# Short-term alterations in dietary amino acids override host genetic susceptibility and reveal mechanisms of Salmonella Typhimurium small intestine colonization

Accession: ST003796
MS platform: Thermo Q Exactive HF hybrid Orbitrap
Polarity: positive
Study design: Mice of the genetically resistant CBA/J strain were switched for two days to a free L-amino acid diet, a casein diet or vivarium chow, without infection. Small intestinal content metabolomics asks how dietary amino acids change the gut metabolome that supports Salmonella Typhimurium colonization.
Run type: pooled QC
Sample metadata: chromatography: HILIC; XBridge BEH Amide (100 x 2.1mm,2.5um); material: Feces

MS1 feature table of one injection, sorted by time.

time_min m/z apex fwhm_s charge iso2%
6.69 551.2825 2.1e6 5 1 4
6.70 478.2637 8.7e5 6 1 8
6.70 230.0959 1.9e6 3 1 5
6.70 731.3545 1.4e6 5 - -
6.70 258.1562 5.0e5 5 1 -
6.70 875.4961 4.4e5 5 1 -
6.71 362.1921 6.6e5 8 1 -
6.72 143.0817 1.4e6 3 1 -
6.72 732.3579 5.8e5 5 - -
6.72 456.2817 5.7e5 9 1 -
6.72 154.0976 5.3e5 5 - -
6.73 368.0731 4.5e5 4 1 -
6.73 136.0619 4.5e5 7 - -
6.74 127.0502 5.2e5 8 - -
6.74 143.0817 1.1e6 2 - -
6.75 290.1711 1.4e6 5 - -
6.75 294.1453 8.4e5 2 - -
6.75 343.1976 4.6e5 23 - -
6.75 284.1605 1.5e6 12 - -
6.75 148.0428 1.4e6 6 1 -
6.76 338.0870 4.4e5 6 1 -
6.77 176.0919 2.0e6 2 - -
6.77 215.1504 1.1e6 5 1 -
6.77 294.1458 9.8e5 3 - -
6.77 489.2667 6.0e5 5 1 -
6.77 118.0862 1.1e6 1 - -
6.77 292.2020 7.4e5 4 1 -
6.78 134.0812 1.0e6 6 1 -
6.79 266.1599 1.4e6 5 1 -
6.79 118.0862 1.1e6 2 - -
6.79 214.1268 9.2e5 21 1 -
6.80 258.1449 6.5e5 6 1 -
6.80 559.3086 5.0e5 5 1 -
6.80 332.1815 6.6e5 6 1 -
6.81 323.0035 5.1e5 5 - -
6.82 219.0105 1.4e6 6 1 11
6.82 120.0114 8.8e5 5 - -
6.82 315.1662 5.0e5 5 - -
6.82 118.0862 1.0e6 11 - -
6.83 212.1031 2.4e6 5 1 -
6.83 320.1240 5.1e5 5 - -
6.83 319.1400 4.1e5 5 - -
6.83 190.0976 9.7e5 2 - -
6.84 616.8190 1.5e6 5 2 -
6.84 305.1343 9.5e5 4 1 -
6.85 74.0964 3.2e6 25 - -
6.85 259.1038 4.4e5 5 - -
6.85 617.8221 4.3e5 4 - -
6.86 247.1401 1.2e6 5 1 -
6.86 449.2064 5.0e5 5 1 -
6.86 260.1606 2.0e6 4 1 -
6.86 276.1554 1.3e6 14 1 -
6.86 294.1007 7.9e5 9 1 -
6.86 530.2822 6.3e5 6 - -
6.88 240.0359 9.6e5 6 1 12
6.88 277.1184 6.3e5 5 1 -
6.88 407.2289 4.2e5 8 - -
6.88 342.1296 1.6e6 6 1 -
6.88 458.3085 9.7e5 5 - -
6.88 146.0813 5.2e5 5 - -
6.89 247.1290 3.5e6 11 1 -
6.89 258.1086 1.9e6 7 1 -
6.89 190.0976 1.8e6 6 - -
6.89 279.1551 4.9e5 8 1 -
6.89 317.1820 6.9e5 6 - -
6.89 280.0904 5.2e5 4 1 -
6.90 357.2132 4.9e5 7 1 -
6.90 132.0768 3.0e6 1 - -
6.90 229.1185 1.6e6 5 1 -
6.90 322.2125 6.0e5 5 1 -
6.91 239.1027 8.9e5 5 1 -
6.91 373.2809 4.1e5 4 1 -
6.91 277.0895 3.2e6 3 1 2
6.92 278.1170 6.4e5 4 1 -
6.92 272.1340 4.7e5 4 - -
6.92 510.3037 9.6e5 4 1 -
6.92 268.1268 7.6e5 4 - -
6.92 228.1345 6.5e5 4 1 -
6.92 230.1137 6.0e5 16 1 -
6.92 348.1765 5.6e5 6 - -
6.92 391.2186 4.1e5 6 1 -
6.92 133.0802 1.5e6 1 - -
6.92 256.0816 6.6e5 4 1 -
6.93 279.1009 4.7e5 4 - -
6.93 876.9514 4.0e5 7 2 -
6.93 74.0964 3.3e6 9 - -
6.94 133.0738 7.8e5 1 - -
6.94 206.1653 6.0e5 2 - -
6.94 301.1506 4.6e5 7 - -
6.95 219.1340 1.5e6 7 1 -
6.95 377.2141 6.4e5 3 1 -
6.95 401.2870 5.9e5 5 - -
6.96 247.1289 3.3e6 4 - -
6.96 290.1709 1.1e6 6 1 -
6.96 902.7330 1.0e6 6 - -
6.96 902.4824 9.7e5 5 1 -
6.96 485.2507 6.9e5 5 - -
6.96 902.2316 5.5e5 4 - -
6.97 217.1296 2.5e6 6 - -
6.97 136.0482 5.5e5 2 - -
6.97 133.0738 2.1e6 2 - -
6.97 206.1652 1.5e6 2 - -
6.97 389.2029 4.7e5 15 1 -
6.98 90.0554 1.5e6 1 - -
6.98 902.9837 8.4e5 5 - -
6.98 253.1659 5.2e5 8 1 -
6.98 903.2345 4.7e5 4 - -
6.98 114.0662 1.0e6 2 - -
6.98 460.2401 4.0e5 6 - -
6.99 134.0810 1.1e6 7 - -
6.99 320.1815 4.5e5 6 1 -
6.99 285.1281 4.4e5 4 - -
6.99 423.2712 1.1e6 4 1 -
6.99 136.0482 6.9e5 3 - -
6.99 260.1605 5.8e5 7 - -
6.99 264.1435 4.3e5 5 - -
6.99 154.0587 1.2e6 6 - -
7.00 133.0738 2.4e6 5 1 -
7.00 132.4620 4.6e5 4 - -
7.01 109.0760 1.1e6 4 - -
7.01 114.0662 1.0e6 2 1 -
7.01 131.6931 4.6e5 7 - -
7.01 74.0964 3.3e6 2 - -
7.01 367.2048 1.4e6 5 1 5
7.01 318.1659 8.6e5 7 1 -
7.02 205.1184 1.5e6 6 - -
7.02 375.1873 1.2e6 7 1 -
7.03 281.1131 2.8e6 5 1 -
7.03 771.3880 5.4e5 5 1 17
7.04 509.2759 1.6e6 5 1 -
7.05 198.0891 1.2e6 5 1 -
7.05 685.4603 5.2e5 4 1 -
7.05 387.2712 5.4e5 5 - -
7.06 356.1199 4.7e5 6 - -
7.06 145.0972 7.7e5 4 - -
7.06 581.2928 4.1e5 4 - -
7.07 203.1026 1.4e6 2 - -
7.07 246.1448 7.5e5 6 - -
7.07 264.1012 5.8e5 5 - -
7.07 411.2084 4.5e5 4 - -
7.07 225.0982 5.0e5 4 - -
7.07 246.1084 4.6e5 4 - -
7.08 232.1292 2.6e6 5 1 -
7.08 254.1106 6.9e5 4 - -
7.08 147.0223 4.1e5 7 - -
7.08 400.2189 4.2e5 6 1 -
7.09 492.2386 4.3e5 4 1 -
7.09 632.3764 1.6e6 5 1 -
7.09 471.2561 5.5e5 6 - -
7.09 185.0922 4.4e5 5 - -
7.10 203.1027 1.7e6 3 1 -
7.10 704.3822 1.4e6 4 1 -
7.10 726.3642 6.7e5 4 - -
7.10 521.8058 3.9e5 6 - -
7.10 314.1068 3.9e5 12 - -
7.10 132.0656 1.3e6 4 1 -
7.10 331.1974 5.4e5 8 - -
7.11 189.1234 2.5e6 2 - -
7.11 467.2500 1.9e6 6 1 -
7.11 442.2659 1.2e6 5 1 -
7.11 387.2236 1.1e6 6 1 -
7.11 244.1405 1.0e6 4 1 -
7.11 187.1078 6.6e5 12 - -
7.11 402.2346 5.6e5 4 1 -
7.11 556.1552 5.1e5 6 - -
7.11 409.2056 4.4e5 6 - -
7.11 515.2824 4.0e5 6 1 -
7.11 342.1658 2.8e6 6 1 -
7.11 294.1005 1.3e6 11 - -
7.11 118.0862 9.8e5 15 - -
7.11 464.2480 9.2e5 5 1 -
7.11 334.0929 6.8e5 11 1 -
7.11 118.0610 4.2e5 4 - -
7.12 269.1244 7.0e5 4 1 -
7.12 279.1550 5.1e5 9 1 -
7.12 315.1701 5.0e5 4 1 -
7.12 311.1236 1.0e6 4 1 -
7.13 314.1709 1.2e6 16 - -
7.13 401.3121 7.2e5 5 1 -
7.13 662.3982 5.7e5 4 1 -
7.13 259.0054 5.7e5 5 - -
7.13 851.9612 4.0e5 4 - -
7.13 146.0812 1.5e6 14 1 -
7.14 212.1030 8.8e5 5 1 -
7.14 357.2131 4.8e5 7 1 -
7.14 840.5186 4.6e5 5 1 -
7.14 179.0486 4.5e5 4 - -
7.14 288.1553 7.5e5 12 - -
7.15 851.4601 4.3e5 5 1 -
7.15 342.1563 1.8e6 5 1 -
7.16 374.2033 1.8e6 5 1 -
7.16 373.2808 1.4e6 5 1 -
7.16 430.3024 7.0e5 6 - -
7.16 396.1853 5.6e5 5 1 -
7.16 851.7107 5.5e5 5 - -
7.17 303.1662 9.6e5 5 1 -
7.17 259.0925 5.2e5 9 - -
7.17 294.2176 4.1e5 5 1 -
7.17 640.4391 1.6e6 5 1 8
7.17 658.4245 7.3e5 5 1 -
7.17 990.9848 4.6e5 5 2 -
7.18 110.0712 4.1e5 6 - -
7.19 189.1235 2.6e6 4 - -
7.19 318.1659 8.7e5 10 1 -
7.19 458.2607 4.0e5 8 1 -
7.20 348.1764 9.9e5 8 1 -
7.20 449.2241 6.9e5 4 1 -
7.20 397.1713 4.0e5 6 1 -
7.21 269.1132 6.0e5 5 1 -
7.21 407.2652 4.8e5 7 1 -
7.22 260.1129 1.3e6 4 - -
7.22 203.1139 6.4e5 6 - -
7.23 173.0922 3.3e6 2 1 -
7.23 472.3243 1.5e6 6 1 5
7.23 330.1659 4.2e5 6 - -
7.23 388.2189 4.1e5 5 - -
7.24 260.1605 6.9e5 5 - -
7.25 401.2871 1.3e6 6 - -
7.25 470.3338 7.1e5 7 1 -
7.25 563.3167 7.0e5 5 2 -
7.26 306.1659 4.9e5 5 1 -
7.27 188.0919 3.9e5 5 - -
7.27 320.1816 6.2e5 5 - -
7.27 437.2395 4.8e5 5 1 -
7.28 359.2652 9.1e5 5 1 -
7.28 522.8061 4.7e5 4 1 -
7.28 587.8286 5.2e5 4 2 -
7.28 296.1242 4.6e5 5 1 -
7.29 244.1293 8.3e5 6 1 -
7.30 169.0972 4.1e5 12 - -
7.31 247.1289 3.2e6 5 1 -
7.31 587.4127 7.0e5 6 - -
7.31 159.0765 4.5e5 5 - -
7.31 74.0964 3.4e6 16 - -
7.31 161.0922 2.7e6 5 1 -
7.31 316.1503 6.0e5 5 - -
7.32 266.1862 4.2e5 6 1 -
7.33 347.1924 1.8e6 6 1 -
7.34 369.1744 4.3e5 5 1 -
7.34 302.1210 2.9e6 25 1 -
7.34 438.7504 4.3e5 5 - -
7.35 376.1713 5.8e5 15 1 -
7.35 262.1393 5.7e5 2 - -
7.35 275.1349 4.3e5 5 1 -
7.36 74.0600 2.5e6 2 - -
7.36 233.1132 1.4e6 5 - -
7.36 304.1500 1.2e6 22 1 -
7.36 232.1292 6.7e5 4 1 -
7.36 456.3178 4.5e5 7 - -
7.36 444.2087 4.0e5 6 1 -
7.38 132.0768 2.1e6 8 1 -
7.38 283.1398 7.0e5 5 1 -
7.38 276.1554 9.2e5 8 1 -
7.38 366.2135 7.7e5 11 1 -
7.38 216.1231 5.8e5 20 - -
7.38 344.1339 7.7e5 27 1 -
7.38 977.0783 5.0e5 4 - -
7.38 244.1180 4.8e5 24 - -
7.39 966.0872 1.7e6 5 1 11
7.39 303.1661 6.3e5 8 1 -
7.39 967.5914 4.1e5 5 - -
7.39 184.0717 8.0e5 5 1 -
7.39 362.1918 6.7e5 5 1 -
7.40 292.2018 3.2e6 6 1 -
7.40 279.1009 2.7e6 5 1 7
7.40 205.1183 1.6e6 4 1 -
7.40 288.1551 6.1e5 5 - -
7.40 388.2187 5.9e5 5 1 -
7.40 977.5794 5.1e5 5 - -
7.41 263.1319 1.9e6 22 - -
7.41 966.5888 1.7e6 5 - -
7.41 333.1766 1.0e6 13 1 -
7.42 303.1186 1.6e6 5 1 -
7.42 522.2293 5.4e5 5 - -
7.42 175.0714 5.7e5 6 - -
7.42 148.0427 8.5e5 5 - -
7.43 322.0797 2.6e6 5 1 -
7.43 112.0504 2.0e6 5 - -
7.44 249.6736 1.4e6 6 - -
7.44 344.0617 4.8e5 5 - -
7.44 373.2807 2.8e6 6 1 -
7.44 329.1817 1.0e6 6 1 -
7.44 280.1297 6.5e5 9 - -
7.45 280.1317 4.8e5 7 - -
7.45 76.0394 3.4e6 2 - -
7.46 236.1757 8.1e5 4 1 -
7.46 250.1752 4.1e5 6 - -
7.46 200.1758 6.9e5 5 - -
7.46 533.2387 6.0e5 5 - -
7.46 276.1191 4.2e5 9 - -
7.47 256.0927 1.1e6 6 - -
7.47 214.0822 6.5e5 4 - -
7.48 306.1658 5.1e5 6 - -
7.48 317.1818 4.6e5 7 - -
7.48 216.1343 6.0e5 4 - -
7.48 277.1394 4.7e5 17 - -
7.48 307.0998 4.5e5 4 - -
7.49 375.1872 7.1e5 7 - -
7.49 230.1135 6.5e5 6 - -
7.49 702.3565 4.9e5 5 1 -
7.49 289.1504 4.2e5 5 - -
7.49 347.1559 9.1e5 5 1 -
7.49 118.0862 9.1e5 121 - -
7.49 232.1180 4.5e5 28 1 -
7.50 310.1396 1.0e6 5 - -
7.50 405.2276 6.2e5 4 1 -
7.50 560.3190 5.5e5 7 - -
7.50 264.1012 5.1e5 4 - -
7.50 128.0705 5.0e5 8 - -
7.51 246.1448 1.5e6 4 1 -
7.51 320.1814 6.6e5 7 - -
7.51 831.4931 5.4e5 4 1 -
7.52 401.2869 1.5e6 5 1 -
7.52 341.1818 8.7e5 20 1 -
7.52 460.3127 4.5e5 5 1 -
7.54 311.1236 1.8e6 5 - -
7.54 280.1275 6.5e5 27 - -
7.54 252.1706 4.3e5 6 1 -
7.54 305.0842 4.7e5 5 - -
7.54 189.1347 4.6e5 5 - -
7.55 414.1981 1.1e6 7 - -
7.56 293.1131 4.4e5 5 - -
7.56 278.1144 4.2e5 11 - -
7.57 262.1396 4.3e5 5 - -
7.57 383.2036 6.5e5 7 1 -
7.58 388.2188 5.4e5 5 1 -
7.59 269.1608 3.2e6 2 - -
7.59 191.1027 2.3e6 5 1 -
7.59 416.2866 2.0e6 5 1 -
7.59 218.1249 3.1e6 5 1 -
7.59 499.2663 1.1e6 8 1 -
7.59 233.1132 7.0e5 6 1 -
7.59 365.1390 6.0e5 6 1 -
7.59 274.1396 5.0e5 6 - -
7.59 609.8312 3.9e5 6 2 -
7.60 231.0976 4.5e5 5 1 -
7.60 181.1336 9.6e5 7 1 -
7.60 815.3865 7.8e5 6 1 -
7.61 609.3297 7.4e5 5 - -
7.61 524.8005 6.5e5 6 2 -
7.61 458.3084 5.8e5 6 1 -
7.61 430.3024 7.0e5 6 1 -
7.63 361.1716 8.7e5 9 1 -
7.63 152.0567 6.0e5 5 - -
7.63 368.1452 5.6e5 5 1 -
7.63 873.5223 2.2e6 5 - -
7.63 362.0858 2.1e6 5 1 -
7.63 518.8055 8.0e5 4 2 -
7.63 453.2818 5.5e5 4 - -
7.64 874.5256 9.4e5 5 - -
7.64 559.3814 6.2e5 4 1 -
7.64 437.2648 5.6e5 4 2 -
7.65 360.1875 4.1e5 7 - -
7.65 278.1153 4.6e5 5 - -
7.66 370.1972 5.6e5 5 - -
7.66 374.1822 1.0e6 5 - -
7.67 265.0853 9.7e5 6 1 6
7.67 245.1133 6.4e5 10 - -
7.67 300.1053 2.0e6 20 1 -
7.67 227.1026 9.8e5 14 - -
7.68 387.2713 1.8e6 5 - -
7.68 393.2495 4.9e5 5 1 -
7.69 373.2808 1.8e6 5 1 -
7.69 304.1502 8.7e5 6 1 -
7.69 258.1102 7.8e5 5 - -
7.69 577.2215 4.3e5 12 - -
7.70 584.3239 6.8e5 6 2 -
7.70 262.1397 5.2e5 4 - -
7.70 389.2029 4.3e5 5 1 -
7.71 391.2374 3.9e5 4 - -
7.72 780.3884 1.7e6 7 - -
7.72 173.0922 1.0e6 9 - -
7.72 247.1401 5.2e5 7 1 -
7.72 334.1607 7.1e5 16 1 -
7.73 147.0765 2.7e6 2 - -
7.73 431.2137 5.6e5 6 1 -
7.73 363.1872 4.7e5 5 - -
7.73 286.1509 1.2e6 5 - -
7.73 781.3917 6.9e5 7 - -
7.74 206.1024 8.1e5 8 - -
7.75 252.1441 2.5e6 5 1 -
7.75 297.1081 1.3e6 5 1 -
7.75 657.3200 6.6e5 5 - -
7.77 362.1555 9.0e5 11 - -
7.77 355.1973 4.0e5 5 1 -
7.79 224.1129 3.2e6 10 - -
7.79 102.0550 2.6e6 1 - -
7.79 390.1980 5.6e5 6 - -
7.79 226.1187 5.0e5 17 - -
7.80 472.7690 9.1e5 7 2 -
7.80 602.2776 7.0e5 5 1 -
7.80 515.2458 5.2e5 6 1 -
7.81 614.3868 5.2e5 5 - -
7.81 746.0708 4.9e5 4 - -
7.82 169.0584 1.5e6 6 - -
7.82 326.1820 9.4e5 7 - -
7.82 131.0469 4.5e5 5 - -
7.82 267.1086 2.8e6 4 1 -
7.82 201.0870 1.6e6 5 1 -
7.82 85.0482 1.4e6 6 - -
